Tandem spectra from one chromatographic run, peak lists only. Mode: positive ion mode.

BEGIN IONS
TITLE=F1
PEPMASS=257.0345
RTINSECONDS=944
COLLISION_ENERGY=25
110.1305 32
141.9584 38
188.0133 79
192.9454 38
202.0777 100
228.1014 37
249.3063 33
END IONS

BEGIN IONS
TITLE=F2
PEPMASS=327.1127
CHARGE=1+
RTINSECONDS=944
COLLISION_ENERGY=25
98.9841 100
127.9920 4
133.0859 5
170.0026 5
174.9920 31
188.0131 6
202.0777 10
251.0003 11
END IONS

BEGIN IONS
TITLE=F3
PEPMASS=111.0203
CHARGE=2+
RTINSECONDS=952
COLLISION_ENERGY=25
77.9988 28
87.0040 100
87.5057 5
88.0042 48
89.5067 8
90.9477 8
96.0093 6
97.0094 11
98.5120 21
99.5122 13
108.9582 4
113.9636 73
115.9640 19
116.9718 6
131.9742 28
133.9746 9
END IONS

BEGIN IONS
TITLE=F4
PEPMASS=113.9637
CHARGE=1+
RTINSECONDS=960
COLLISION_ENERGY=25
67.0542 51
68.0496 76
69.0700 62
71.0293 68
79.0544 100
80.0343 62
82.0055 42
86.0601 69
91.0574 55
95.9998 31
96.0807 87
97.0648 39
99.0061 67
END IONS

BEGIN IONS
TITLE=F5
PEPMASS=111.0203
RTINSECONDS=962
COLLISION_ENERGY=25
69.0447 7
72.9371 9
87.0041 100
88.0041 5
90.9477 15
96.0093 48
97.0095 55
100.0112 5
106.0148 10
108.9581 9
111.0202 7
END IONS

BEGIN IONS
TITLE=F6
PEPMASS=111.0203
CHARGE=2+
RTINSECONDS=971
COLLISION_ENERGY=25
77.9988 29
87.0040 100
87.5056 5
88.0043 41
89.5068 8
90.9476 6
96.0094 5
97.0095 11
98.5120 28
99.5122 16
113.9636 70
115.9640 18
116.9718 5
131.9742 28
133.9746 8
END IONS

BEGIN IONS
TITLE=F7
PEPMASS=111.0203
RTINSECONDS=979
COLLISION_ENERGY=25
69.0448 5
72.9372 6
77.9988 25
87.0041 100
88.0043 51
90.9477 13
97.0096 12
108.9583 7
END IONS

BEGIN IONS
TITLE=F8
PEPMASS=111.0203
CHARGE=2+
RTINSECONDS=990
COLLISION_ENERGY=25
69.0448 5
77.9988 30
87.0040 100
87.5058 6
88.0042 47
89.5068 8
90.9477 7
96.0093 8
97.0095 14
98.5120 27
99.5122 16
108.9583 4
113.9636 74
115.9639 20
116.9718 7
131.9742 26
133.9746 8
END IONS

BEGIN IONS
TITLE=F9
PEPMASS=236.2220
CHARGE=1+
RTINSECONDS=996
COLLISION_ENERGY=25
140.8175 21
147.0954 24
147.9212 20
163.0132 24
172.9770 51
179.1060 33
195.0879 100
202.0777 64
END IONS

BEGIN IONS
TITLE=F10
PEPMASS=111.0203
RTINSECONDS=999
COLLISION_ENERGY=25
69.0448 5
72.9371 7
77.9988 32
87.0041 100
88.0043 52
90.9477 13
96.0094 7
97.0095 16
108.9583 7
END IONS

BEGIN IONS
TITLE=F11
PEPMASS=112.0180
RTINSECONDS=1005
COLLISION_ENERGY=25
57.9348 10
67.0543 5
88.0043 10
89.0018 7
90.9045 5
97.0095 100
98.0072 61
98.9519 5
100.0110 7
106.0149 31
107.0125 12
112.0179 7
END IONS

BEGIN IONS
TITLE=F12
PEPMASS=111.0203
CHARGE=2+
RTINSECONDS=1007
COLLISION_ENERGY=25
69.0448 5
72.9372 5
77.9988 30
87.0041 100
87.5057 5
88.0043 46
88.5032 5
89.5068 12
90.9477 7
96.0093 6
97.0095 16
98.5120 29
99.5122 16
113.9636 70
115.9640 20
116.9718 5
131.9742 27
133.9746 8
END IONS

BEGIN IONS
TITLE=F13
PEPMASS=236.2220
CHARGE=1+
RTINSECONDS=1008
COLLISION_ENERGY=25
59.0492 46
74.0525 28
138.0664 44
172.9768 55
195.0879 100
202.0777 92
END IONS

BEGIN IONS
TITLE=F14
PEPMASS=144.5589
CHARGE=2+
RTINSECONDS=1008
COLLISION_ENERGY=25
62.9291 16
70.0652 15
88.0232 4
98.0600 49
99.0439 8
100.0756 7
121.9661 100
122.0192 11
173.5475 6
202.0777 10
258.8030 4
END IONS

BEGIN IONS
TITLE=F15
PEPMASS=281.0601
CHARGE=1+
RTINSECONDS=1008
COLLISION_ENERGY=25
61.8986 31
110.0710 33
149.0231 47
150.9280 41
150.9347 47
150.9414 35
165.0034 32
202.0777 100
245.0840 43
262.2612 36
263.0934 44
281.0609 58
END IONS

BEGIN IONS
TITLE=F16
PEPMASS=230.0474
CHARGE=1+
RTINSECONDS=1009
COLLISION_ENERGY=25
71.9284 7
77.8745 7
85.0137 7
92.0135 6
130.9789 100
144.0652 14
146.9739 20
148.9894 59
167.0145 6
187.0052 9
189.0053 8
189.0210 9
202.0777 18
207.0315 59
207.9461 9
210.1379 14
230.0477 7
END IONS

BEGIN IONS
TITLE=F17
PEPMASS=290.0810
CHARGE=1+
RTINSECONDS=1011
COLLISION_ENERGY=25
127.9919 33
130.9427 8
130.9790 9
146.0023 100
146.9737 10
152.9681 9
173.9973 22
185.0257 20
192.0079 70
202.0777 22
203.0368 9
205.0518 12
210.0189 19
245.0834 31
246.0554 17
254.9201 9
263.0943 63
290.0811 12
END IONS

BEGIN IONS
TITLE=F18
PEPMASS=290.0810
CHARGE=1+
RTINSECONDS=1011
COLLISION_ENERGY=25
99.1095 9
146.0022 38
146.9740 17
148.0169 8
154.8542 10
169.0186 18
185.0258 19
187.0056 9
187.0415 15
202.0777 26
210.0188 34
263.0943 100
263.1088 14
263.9952 9
264.0968 19
271.3020 11
286.1108 18
END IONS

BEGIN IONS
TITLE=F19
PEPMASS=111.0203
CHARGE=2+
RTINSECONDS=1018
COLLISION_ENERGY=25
69.0448 5
72.9371 6
77.9988 28
87.0041 100
87.5057 8
88.0043 49
89.5068 10
90.9477 8
96.0093 5
97.0095 12
98.5120 22
99.5121 19
108.9583 4
113.9636 67
115.9640 20
116.9719 6
131.9742 27
133.9746 10
END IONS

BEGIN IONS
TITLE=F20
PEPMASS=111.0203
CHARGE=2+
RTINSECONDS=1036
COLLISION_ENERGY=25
69.0448 8
87.0041 100
88.0042 8
90.9477 9
96.0093 46
97.0095 65
98.5120 86
99.0135 9
99.5122 22
106.0148 13
108.5175 37
111.0202 13
113.9636 71
115.9640 23
116.9718 9
131.9742 64
133.9746 16
154.9901 21
END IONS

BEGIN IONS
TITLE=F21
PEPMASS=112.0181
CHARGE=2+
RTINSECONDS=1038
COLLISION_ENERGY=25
78.9990 6
88.0043 100
88.5032 10
88.5061 8
89.0020 82
97.0095 26
98.0072 25
99.5122 35
100.5098 31
108.5177 6
115.9640 48
116.9718 11
117.9594 28
118.9672 6
133.9744 17
135.9700 15
138.9803 6
202.0777 9
END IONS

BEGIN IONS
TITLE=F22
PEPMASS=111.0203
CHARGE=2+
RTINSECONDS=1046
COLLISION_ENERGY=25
69.0448 7
87.0040 100
88.0042 11
90.9477 9
96.0093 53
97.0095 63
98.5120 96
99.0134 7
99.5121 25
106.0148 23
108.5175 44
111.0202 15
113.9636 70
115.9640 29
116.9718 7
131.9742 70
133.9746 18
154.9902 19
END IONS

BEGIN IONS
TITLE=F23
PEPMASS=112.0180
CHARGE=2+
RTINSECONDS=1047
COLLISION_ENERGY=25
88.0043 100
88.5031 17
88.5061 8
89.0020 79
90.5070 10
97.0095 36
98.0071 21
99.5122 35
100.5098 26
115.9640 49
116.9717 12
117.9594 22
118.9670 12
133.9746 22
135.9700 12
138.9796 7
173.5470 6
202.0777 9
END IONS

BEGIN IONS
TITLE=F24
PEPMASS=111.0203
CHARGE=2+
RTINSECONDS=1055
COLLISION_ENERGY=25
69.0448 5
72.9371 5
77.9988 31
87.0041 100
87.5057 5
88.0043 55
89.5068 10
90.9477 7
97.0095 16
98.5120 27
99.5122 21
108.9583 4
113.9636 76
115.9640 27
116.9717 7
131.9742 31
133.9746 11
138.9799 4
END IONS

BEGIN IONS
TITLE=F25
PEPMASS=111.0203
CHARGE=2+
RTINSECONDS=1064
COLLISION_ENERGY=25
69.0448 9
87.0041 100
88.0041 8
89.5068 6
90.9477 9
96.0093 53
97.0095 63
98.5120 94
99.5121 20
106.0148 18
108.5175 38
111.0202 12
113.9636 79
115.9640 26
116.9718 10
131.9742 60
133.9746 18
154.9903 20
END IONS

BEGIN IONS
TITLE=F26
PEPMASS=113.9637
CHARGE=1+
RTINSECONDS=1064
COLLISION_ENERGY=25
62.9930 26
68.0496 32
69.0700 71
71.0291 100
72.0444 26
79.0543 69
86.0600 70
90.0008 50
91.0010 33
96.0809 47
103.1351 26
107.0383 25
END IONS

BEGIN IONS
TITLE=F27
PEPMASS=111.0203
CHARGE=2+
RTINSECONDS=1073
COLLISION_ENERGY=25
69.0447 6
77.9988 32
87.0041 100
88.0042 57
88.5031 7
89.5068 10
90.9477 6
96.0094 6
97.0095 15
98.5120 26
99.5121 19
113.9636 68
115.9640 23
116.9718 7
131.9742 27
133.9746 8
END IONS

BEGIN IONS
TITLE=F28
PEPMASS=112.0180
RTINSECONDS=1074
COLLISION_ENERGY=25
59.9303 4
78.0277 4
88.0043 100
89.0020 94
97.0095 35
97.1217 4
98.0072 34
END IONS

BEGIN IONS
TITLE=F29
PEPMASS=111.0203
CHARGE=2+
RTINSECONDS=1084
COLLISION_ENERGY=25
69.0448 11
72.9371 7
87.0041 98
90.9478 9
96.0093 57
97.0095 65
98.5120 100
99.0135 8
99.5121 22
106.0149 15
108.5175 36
111.0202 20
113.9636 78
115.9640 25
116.9719 12
131.9742 68
133.9746 20
154.9902 25
END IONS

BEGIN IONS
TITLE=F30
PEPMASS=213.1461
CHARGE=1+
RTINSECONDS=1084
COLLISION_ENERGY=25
63.0508 8
76.8760 8
78.0072 9
90.9033 15
114.9714 9
131.9297 51
148.9435 9
149.9403 65
150.9373 12
184.9756 8
202.0777 21
213.1463 100
END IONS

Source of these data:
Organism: Homo sapiens
MS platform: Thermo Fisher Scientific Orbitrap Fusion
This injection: material: breast milk; extract: methanol; clinical group: maternal vitamin D deficient (25-D <20 ng/mL); sample source: Maternal Breast Milk MS Ionization; chromatography: Reversed phase; Phenomenex Luna C18 (100 mm x 1 mm, 3-micron, 100 angstrom Pore); vitamin d status: Low
Dataset: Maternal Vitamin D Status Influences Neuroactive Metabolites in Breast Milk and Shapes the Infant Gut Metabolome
